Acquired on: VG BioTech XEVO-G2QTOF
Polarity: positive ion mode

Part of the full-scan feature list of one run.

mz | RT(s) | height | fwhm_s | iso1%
329.247 | 287 | 1.6e3 | 3 | -
487.268 | 287 | 1.3e3 | 3 | -
426.312 | 287 | 9.7e2 | 1 | -
827.446 | 287 | 9.3e2 | 2 | -
605.368 | 287 | 8.4e2 | 2 | -
145.049 | 287 | 6.7e2 | 3 | -
809.423 | 287 | 6.6e2 | 1 | -
435.251 | 287 | 6.5e2 | 1 | -
443.314 | 287 | 1.3e3 | 2 | -
882.322 | 287 | 1.2e3 | 4 | -
460.316 | 287 | 1.0e3 | 1 | -
990.505 | 287 | 9.7e2 | 1 | -
403.179 | 287 | 8.4e2 | 1 | -
971.501 | 287 | 7.8e2 | 1 | -
367.122 | 287 | 7.4e2 | 1 | -
453.264 | 287 | 1.2e3 | 3 | -
989.476 | 287 | 1.2e3 | 1 | -
990.494 | 287 | 1.1e3 | 2 | -
893.490 | 287 | 8.7e2 | 1 | -
489.284 | 287 | 7.5e2 | 1 | -
151.074 | 287 | 6.9e2 | 4 | -
241.199 | 287 | 6.0e2 | 2 | -
893.507 | 287 | 6.8e2 | 1 | -
607.277 | 287 | 9.7e2 | 2 | -
1153.540 | 287 | 6.6e2 | 3 | 31
501.232 | 287 | 1.1e3 | 2 | -
604.261 | 287 | 7.7e2 | 2 | -
426.303 | 287 | 6.1e2 | 2 | -
1225.615 | 287 | 2.0e3 | 2 | 66
569.240 | 287 | 1.5e3 | 3 | -
989.490 | 287 | 1.4e3 | 2 | -
443.313 | 287 | 1.2e3 | 1 | -
187.096 | 287 | 7.7e2 | 3 | -
285.182 | 287 | 6.6e2 | 1 | -
1332.840 | 288 | 6.3e2 | 3 | -
461.240 | 288 | 6.1e2 | 2 | -
594.296 | 288 | 8.8e2 | 2 | -
573.270 | 288 | 1.0e3 | 2 | -
502.264 | 288 | 9.0e2 | 1 | -
1333.184 | 288 | 6.9e2 | 2 | 47
574.271 | 288 | 6.5e2 | 2 | -
501.224 | 288 | 6.1e2 | 1 | -
197.116 | 288 | 1.4e3 | 3 | -
893.497 | 288 | 1.0e3 | 2 | -
283.167 | 288 | 8.8e2 | 3 | -
151.110 | 288 | 6.5e2 | 3 | -
179.105 | 288 | 6.2e2 | 3 | -
251.180 | 288 | 6.1e2 | 2 | -
415.136 | 288 | 6.9e2 | 2 | -
219.175 | 288 | 6.4e2 | 2 | -
451.249 | 288 | 6.1e2 | 1 | -
395.332 | 288 | 5.8e2 | 1 | -
613.298 | 288 | 1.3e3 | 2 | -
1066.498 | 288 | 1.1e3 | 1 | -
367.125 | 288 | 7.4e2 | 1 | -
1080.486 | 288 | 1.5e3 | 1 | -
984.452 | 288 | 8.5e2 | 2 | -
283.163 | 288 | 6.9e2 | 2 | -
1262.641 | 289 | 9.9e2 | 1 | -
589.261 | 289 | 6.9e2 | 1 | -
406.280 | 289 | 6.0e2 | 2 | -
404.187 | 289 | 1.5e3 | 3 | -
1064.469 | 289 | 6.9e2 | 1 | -
613.311 | 289 | 1.1e3 | 1 | -
151.112 | 289 | 6.5e2 | 1 | -
187.057 | 289 | 8.9e2 | 2 | -
737.339 | 289 | 8.1e2 | 1 | 30
1000.455 | 289 | 2.1e3 | 2 | 50
441.192 | 289 | 6.1e2 | 1 | -
300.168 | 289 | 1.3e3 | 3 | -
123.079 | 289 | 7.4e2 | 3 | -
328.235 | 289 | 6.3e2 | 2 | -
570.249 | 289 | 1.4e3 | 2 | 43
1081.463 | 289 | 1.0e3 | 1 | -
317.176 | 289 | 8.7e2 | 1 | -
970.463 | 289 | 8.2e2 | 2 | 46
125.095 | 289 | 1.2e3 | 3 | -
805.320 | 289 | 8.9e2 | 3 | -
737.328 | 289 | 6.1e2 | 1 | -
449.229 | 289 | 6.0e2 | 2 | -
122.026 | 290 | 1.7e3 | 3 | -
170.089 | 290 | 7.8e2 | 0 | -
1247.559 | 290 | 1.7e3 | 2 | 84
1127.023 | 290 | 1.6e3 | 2 | 96
589.267 | 290 | 9.1e2 | 2 | -
573.266 | 290 | 8.0e2 | 1 | -
969.449 | 290 | 8.0e2 | 2 | -
1128.014 | 290 | 7.0e2 | 1 | -
1001.476 | 290 | 6.5e2 | 2 | -
345.242 | 290 | 2.0e3 | 4 | -
563.246 | 290 | 1.8e3 | 2 | 39
969.466 | 290 | 1.4e3 | 3 | -
988.478 | 290 | 1.2e3 | 2 | 56
317.173 | 290 | 9.0e2 | 1 | -
563.253 | 290 | 1.6e3 | 3 | 46
1152.453 | 290 | 1.4e3 | 2 | 64
422.193 | 290 | 1.3e3 | 2 | -
187.060 | 290 | 1.2e3 | 2 | -
807.414 | 290 | 1.1e3 | 1 | -
1348.581 | 290 | 8.8e2 | 1 | 71
622.262 | 290 | 7.9e2 | 2 | -
1081.483 | 290 | 1.7e3 | 3 | -
1126.525 | 290 | 1.7e3 | 2 | -
1152.471 | 290 | 9.3e2 | 1 | -
576.277 | 290 | 6.9e2 | 1 | -
545.233 | 290 | 6.8e2 | 1 | -
725.300 | 290 | 1.6e3 | 2 | 52
281.152 | 290 | 1.2e3 | 3 | 24
825.425 | 290 | 8.7e2 | 3 | 49
1126.557 | 290 | 8.0e2 | 2 | -
441.195 | 290 | 7.5e2 | 1 | -
1081.502 | 290 | 1.3e3 | 2 | -
1128.031 | 290 | 6.6e2 | 1 | 85
404.190 | 290 | 5.9e2 | 1 | -
367.123 | 290 | 7.2e2 | 2 | -
205.070 | 291 | 1.6e3 | 6 | -
301.215 | 291 | 7.6e2 | 2 | -
309.221 | 291 | 1.3e3 | 4 | -
219.174 | 291 | 6.7e2 | 4 | -
502.254 | 291 | 7.1e2 | 1 | -
285.220 | 291 | 6.5e2 | 4 | -
575.281 | 291 | 1.6e3 | 1 | -
604.354 | 291 | 1.3e3 | 3 | -
1262.644 | 291 | 1.3e3 | 2 | 72
988.472 | 291 | 8.2e2 | 1 | -
1067.521 | 291 | 8.1e2 | 0 | -
192.146 | 291 | 1.2e3 | 3 | -
739.350 | 291 | 7.6e2 | 3 | 51
442.307 | 291 | 1.6e3 | 1 | -
424.292 | 291 | 1.3e3 | 5 | -
406.284 | 291 | 8.4e2 | 3 | -
1066.534 | 291 | 7.0e2 | 1 | -
1262.657 | 291 | 1.1e3 | 4 | 58
591.294 | 291 | 7.1e2 | 2 | -
556.272 | 291 | 6.6e2 | 2 | -
133.101 | 292 | 1.9e3 | 4 | -
621.365 | 292 | 1.7e3 | 3 | 47
585.344 | 292 | 1.1e3 | 3 | -
1066.500 | 292 | 2.1e3 | 2 | 62
137.095 | 292 | 8.2e2 | 3 | -
1050.508 | 292 | 7.8e2 | 1 | -
1081.474 | 292 | 7.3e2 | 1 | -
604.369 | 292 | 6.6e2 | 1 | -
432.222 | 292 | 9.4e2 | 2 | -
595.307 | 292 | 7.6e2 | 1 | -
1050.487 | 292 | 5.8e2 | 2 | 57
1248.686 | 292 | 8.3e2 | 1 | -
1084.525 | 292 | 6.3e2 | 2 | -
441.213 | 292 | 1.3e3 | 1 | -
495.169 | 292 | 7.6e2 | 1 | -
1071.528 | 292 | 8.8e2 | 1 | 32
421.183 | 292 | 1.5e3 | 1 | -
423.201 | 292 | 2.1e3 | 3 | -
176.151 | 292 | 9.5e2 | 4 | -
1080.492 | 292 | 7.2e2 | 1 | -
136.121 | 292 | 7.1e2 | 1 | -
1248.669 | 292 | 1.0e3 | 2 | -
612.315 | 292 | 7.9e2 | 2 | -
231.050 | 292 | 7.4e2 | 3 | -
915.427 | 292 | 6.2e2 | 2 | -
441.210 | 293 | 1.6e3 | 4 | -
552.223 | 293 | 8.5e2 | 3 | -
1066.481 | 293 | 6.4e2 | 1 | -
109.101 | 293 | 1.9e3 | 3 | -
955.389 | 293 | 1.1e3 | 2 | -
299.163 | 293 | 6.2e2 | 2 | -
481.205 | 293 | 7.9e2 | 2 | -
505.285 | 293 | 1.2e3 | 4 | 25
589.263 | 293 | 9.8e2 | 2 | -
576.288 | 293 | 6.0e2 | 1 | -
1066.514 | 293 | 1.7e3 | 1 | -
407.289 | 293 | 1.0e3 | 1 | -
574.275 | 293 | 7.8e2 | 1 | -
235.167 | 293 | 7.3e2 | 3 | 21
303.235 | 293 | 6.4e2 | 1 | -
339.111 | 293 | 9.8e2 | 1 | -
502.260 | 293 | 5.8e2 | 1 | 53
623.272 | 293 | 1.2e3 | 3 | -
1067.516 | 293 | 8.2e2 | 1 | -
595.299 | 293 | 6.8e2 | 2 | -
585.236 | 293 | 6.1e2 | 2 | -
785.441 | 294 | 7.3e2 | 1 | -
1066.503 | 294 | 1.8e3 | 1 | -
1098.499 | 294 | 6.9e2 | 2 | -
603.367 | 294 | 6.4e2 | 1 | -
574.284 | 294 | 8.3e2 | 1 | -
626.282 | 294 | 8.1e2 | 1 | -
640.282 | 294 | 1.0e3 | 3 | -
918.426 | 294 | 7.0e2 | 1 | -
611.316 | 294 | 9.0e2 | 1 | -
522.219 | 294 | 7.9e2 | 1 | 37
487.268 | 294 | 8.3e2 | 5 | -
451.254 | 294 | 5.9e2 | 1 | -
425.164 | 294 | 7.8e2 | 2 | -
917.457 | 294 | 7.4e2 | 1 | -
547.186 | 294 | 6.6e2 | 2 | -
864.310 | 294 | 5.9e2 | 1 | -
547.207 | 295 | 1.1e3 | 1 | 40
469.259 | 295 | 8.7e2 | 1 | -
565.198 | 295 | 7.4e2 | 1 | -
545.229 | 295 | 6.3e2 | 1 | -
1066.528 | 295 | 7.3e2 | 1 | -
605.356 | 295 | 6.3e2 | 1 | 54
339.107 | 295 | 1.4e3 | 4 | -
725.301 | 295 | 1.0e3 | 2 | 36
605.377 | 295 | 6.6e2 | 1 | -
283.168 | 295 | 6.2e2 | 4 | -
269.184 | 295 | 5.9e2 | 1 | -
567.223 | 295 | 9.7e2 | 3 | 40
451.239 | 295 | 7.7e2 | 2 | -
407.292 | 295 | 1.9e3 | 3 | -
547.198 | 295 | 1.3e3 | 2 | -
625.271 | 295 | 1.2e3 | 1 | -
563.248 | 295 | 1.1e3 | 3 | -
426.304 | 295 | 9.1e2 | 1 | -
611.304 | 295 | 7.8e2 | 1 | -
438.197 | 295 | 6.9e2 | 2 | -
565.210 | 295 | 1.4e3 | 4 | -
467.242 | 295 | 1.4e3 | 2 | -
311.235 | 295 | 1.0e3 | 2 | -
545.240 | 295 | 7.0e2 | 2 | -
1248.662 | 295 | 6.6e2 | 2 | 82
522.211 | 295 | 1.4e3 | 2 | -
444.315 | 295 | 6.7e2 | 1 | -
235.169 | 295 | 6.3e2 | 2 | -
623.382 | 295 | 6.0e2 | 2 | 43
621.363 | 296 | 2.1e3 | 3 | 37
301.180 | 296 | 1.5e3 | 3 | -
457.203 | 296 | 1.4e3 | 1 | 28
641.259 | 296 | 9.1e2 | 1 | -
1246.648 | 296 | 8.9e2 | 2 | -
449.229 | 296 | 6.3e2 | 3 | -
785.429 | 296 | 1.1e3 | 3 | -
787.291 | 296 | 1.1e3 | 2 | -
301.215 | 296 | 8.4e2 | 3 | -
421.238 | 296 | 6.2e2 | 4 | -
367.122 | 296 | 6.0e2 | 1 | -
827.440 | 296 | 9.9e2 | 2 | -
549.215 | 296 | 9.0e2 | 4 | 34
585.239 | 296 | 6.4e2 | 1 | 37
989.493 | 296 | 1.7e3 | 3 | 39
604.357 | 296 | 1.2e3 | 3 | -
317.212 | 296 | 6.4e2 | 1 | -
1031.484 | 296 | 6.3e2 | 1 | -
329.245 | 296 | 1.9e3 | 4 | 17
281.225 | 296 | 1.1e3 | 3 | -
467.234 | 296 | 9.9e2 | 2 | -
317.246 | 296 | 8.6e2 | 3 | -
567.232 | 296 | 7.6e2 | 2 | -
299.199 | 296 | 6.3e2 | 2 | -
610.297 | 296 | 1.4e3 | 1 | -
215.180 | 296 | 8.4e2 | 3 | -
449.222 | 296 | 6.4e2 | 1 | -
201.163 | 296 | 1.1e3 | 4 | -
310.224 | 296 | 8.7e2 | 3 | -
461.237 | 296 | 7.7e2 | 1 | -
610.277 | 296 | 7.1e2 | 1 | -
408.296 | 296 | 6.0e2 | 3 | -
287.203 | 296 | 5.9e2 | 2 | -
251.179 | 296 | 2.1e3 | 3 | -
269.189 | 296 | 1.4e3 | 5 | -
605.371 | 296 | 1.1e3 | 1 | -
1031.502 | 296 | 9.9e2 | 3 | 40
827.456 | 296 | 8.6e2 | 1 | -
460.313 | 296 | 1.6e3 | 3 | 37
605.366 | 296 | 9.6e2 | 4 | -
219.173 | 296 | 7.7e2 | 3 | -
346.245 | 297 | 2.0e3 | 3 | -
291.211 | 297 | 1.3e3 | 2 | -
457.207 | 297 | 1.2e3 | 2 | -
585.340 | 297 | 1.1e3 | 3 | -
426.308 | 297 | 9.6e2 | 5 | -
271.205 | 297 | 8.8e2 | 3 | -
387.269 | 297 | 8.2e2 | 3 | -
787.320 | 297 | 6.1e2 | 1 | -
659.261 | 297 | 1.0e3 | 1 | -
467.241 | 297 | 7.4e2 | 1 | -
407.293 | 297 | 2.0e3 | 1 | -
1194.559 | 297 | 1.2e3 | 1 | -
267.209 | 297 | 7.5e2 | 3 | -
647.378 | 297 | 6.8e2 | 2 | -
882.315 | 297 | 6.1e2 | 1 | -
467.231 | 297 | 1.1e3 | 1 | -
439.191 | 297 | 1.1e3 | 1 | -
641.249 | 297 | 1.0e3 | 3 | -
594.304 | 297 | 9.4e2 | 1 | -
827.429 | 297 | 6.7e2 | 1 | -
285.221 | 297 | 1.4e3 | 4 | -
817.312 | 297 | 1.6e3 | 2 | -
291.207 | 297 | 1.2e3 | 1 | -
315.140 | 297 | 1.0e3 | 2 | -
989.505 | 297 | 9.5e2 | 1 | 44
753.318 | 297 | 7.7e2 | 1 | -
547.204 | 297 | 7.6e2 | 1 | -
133.104 | 297 | 6.6e2 | 1 | -
1193.555 | 297 | 1.6e3 | 2 | -
303.231 | 297 | 9.2e2 | 4 | 21
460.219 | 297 | 7.8e2 | 2 | -
567.217 | 297 | 9.2e2 | 2 | -
1013.495 | 297 | 8.6e2 | 1 | -
281.223 | 297 | 7.1e2 | 1 | -
817.319 | 297 | 2.1e3 | 1 | 30
311.234 | 297 | 7.6e2 | 1 | -
814.309 | 297 | 7.1e2 | 1 | -
365.142 | 298 | 1.4e3 | 3 | -
818.318 | 298 | 8.4e2 | 2 | 41
1193.580 | 298 | 6.2e2 | 1 | 95
576.306 | 298 | 1.3e3 | 1 | -
460.226 | 298 | 9.4e2 | 2 | -
497.173 | 298 | 6.4e2 | 1 | -
637.304 | 298 | 1.9e3 | 2 | 43
1193.545 | 298 | 1.1e3 | 1 | 55
635.296 | 298 | 9.0e2 | 1 | -
329.238 | 298 | 8.8e2 | 1 | -
453.261 | 298 | 6.4e2 | 1 | -
808.422 | 298 | 6.8e2 | 0 | -
1263.630 | 298 | 2.1e3 | 1 | -
269.183 | 298 | 8.2e2 | 1 | -
421.189 | 298 | 7.8e2 | 1 | -
904.420 | 298 | 6.9e2 | 1 | -
814.289 | 298 | 1.2e3 | 2 | 42
367.125 | 298 | 9.1e2 | 0 | -
577.297 | 298 | 8.4e2 | 2 | -
441.203 | 298 | 5.9e2 | 1 | -
567.229 | 298 | 1.0e3 | 1 | 33
812.344 | 299 | 1.3e3 | 1 | 28
635.304 | 299 | 1.2e3 | 2 | -
594.304 | 299 | 6.0e2 | 1 | -
627.348 | 299 | 1.6e3 | 1 | -
460.312 | 299 | 1.5e3 | 4 | -
991.410 | 299 | 1.3e3 | 2 | -
551.231 | 299 | 1.1e3 | 2 | -
535.239 | 299 | 1.1e3 | 3 | -
735.314 | 299 | 8.5e2 | 3 | 56
1264.650 | 299 | 1.2e3 | 2 | 40
610.289 | 299 | 8.8e2 | 2 | -
638.294 | 299 | 7.2e2 | 1 | -
109.028 | 299 | 7.1e2 | 5 | -
826.429 | 299 | 2.1e3 | 3 | 35
291.207 | 299 | 9.9e2 | 1 | -
588.262 | 299 | 9.4e2 | 3 | -
281.227 | 299 | 8.8e2 | 3 | 25
628.285 | 299 | 6.7e2 | 1 | -
1194.521 | 299 | 5.8e2 | 1 | 68
1448.701 | 299 | 6.4e2 | 2 | 65
812.330 | 299 | 6.1e2 | 1 | -
187.059 | 299 | 2.0e3 | 5 | -
251.179 | 299 | 1.4e3 | 4 | -
421.185 | 299 | 1.3e3 | 3 | -
441.196 | 299 | 1.0e3 | 1 | -
464.209 | 299 | 6.1e2 | 1 | -
299.162 | 299 | 6.9e2 | 2 | -
1210.552 | 299 | 6.8e2 | 1 | -
127.038 | 300 | 1.5e3 | 6 | -
535.233 | 300 | 1.2e3 | 2 | -
771.386 | 300 | 9.2e2 | 3 | 42
1250.548 | 300 | 7.9e2 | 1 | -
827.429 | 300 | 7.2e2 | 3 | -
1128.534 | 300 | 6.9e2 | 3 | -
590.284 | 300 | 6.7e2 | 1 | -
365.136 | 300 | 6.4e2 | 1 | -
1470.697 | 300 | 1.2e3 | 1 | -
790.410 | 300 | 1.2e3 | 3 | -
122.026 | 300 | 1.0e3 | 3 | -
737.333 | 300 | 9.8e2 | 3 | -
125.095 | 300 | 1.2e3 | 6 | -
794.351 | 300 | 9.3e2 | 3 | -
367.124 | 300 | 8.5e2 | 4 | -
663.373 | 300 | 6.9e2 | 3 | -
635.304 | 300 | 6.4e2 | 1 | -
609.346 | 300 | 5.8e2 | 2 | -
609.301 | 300 | 8.1e2 | 2 | -
609.284 | 300 | 1.7e3 | 4 | -
291.210 | 300 | 9.2e2 | 2 | -
280.637 | 300 | 8.7e2 | 3 | -
285.629 | 300 | 1.6e3 | 3 | -
646.363 | 300 | 1.5e3 | 2 | -
844.318 | 300 | 7.0e2 | 1 | -
387.263 | 300 | 6.8e2 | 1 | -
1262.622 | 300 | 6.5e2 | 1 | -
585.336 | 300 | 9.9e2 | 2 | -
628.365 | 300 | 6.1e2 | 2 | -
991.394 | 300 | 1.1e3 | 2 | -
123.080 | 300 | 8.1e2 | 5 | -
790.398 | 300 | 9.6e2 | 2 | -
1406.661 | 300 | 8.1e2 | 1 | 92
721.326 | 300 | 7.1e2 | 1 | -
1407.685 | 300 | 6.0e2 | 2 | 98
294.633 | 301 | 1.4e3 | 1 | -
1406.633 | 301 | 8.6e2 | 2 | 87
460.307 | 301 | 8.4e2 | 1 | -
1042.530 | 301 | 7.6e2 | 1 | -
1082.506 | 301 | 7.3e2 | 1 | -
1275.602 | 301 | 6.0e2 | 1 | -
1469.736 | 301 | 2.0e3 | 1 | -
585.345 | 301 | 8.2e2 | 2 | 49
756.343 | 301 | 8.2e2 | 1 | -
646.370 | 301 | 8.2e2 | 2 | -
280.635 | 301 | 7.4e2 | 1 | 39
145.049 | 301 | 6.6e2 | 5 | -
